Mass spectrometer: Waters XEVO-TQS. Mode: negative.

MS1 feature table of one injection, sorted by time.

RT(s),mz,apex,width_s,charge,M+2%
793,266.961,2.8e6,32,-,-
793,268.690,2.0e6,18,-,-
793,221.444,1.4e6,21,-,-
796,280.981,3.4e6,58,-,-
796,114.336,3.1e6,37,-,-
796,172.724,3.0e6,18,-,-
796,141.353,2.8e6,71,-,-
796,205.759,2.5e6,18,-,-
796,156.719,2.0e6,29,-,-
796,221.636,1.8e6,16,-,-
796,341.029,1.6e6,18,-,-
798,157.039,2.3e6,42,-,-
798,365.035,2.3e6,18,-,-
798,285.143,1.7e6,24,-,-
801,126.244,2.7e6,53,-,-
801,451.646,2.6e6,40,-,-
801,281.301,1.7e6,42,-,-
804,178.422,2.6e6,32,-,-
804,205.887,2.5e6,18,-,-
804,179.767,2.5e6,47,-,-
804,225.797,2.2e6,21,-,-
804,223.237,2.0e6,21,-,-
806,221.764,2.6e6,34,-,-
806,127.973,2.2e6,26,-,-
806,268.946,1.6e6,21,-,-
809,312.478,3.2e6,92,-,-
809,282.518,2.6e6,11,-,-
809,179.831,2.4e6,100,-,-
812,225.541,2.0e6,21,-,-
812,313.054,2.0e6,26,-,-
812,175.029,2.0e6,32,-,-
814,192.891,2.1e6,37,-,-
814,299.162,2.0e6,16,-,-
814,269.138,1.6e6,29,-,-
817,151.405,3.3e6,50,-,-
817,241.034,2.7e6,40,-,-
817,312.798,2.3e6,11,-,-
817,337.316,1.7e6,24,-,-
820,147.115,2.7e6,21,-,-
820,206.143,2.5e6,29,-,-
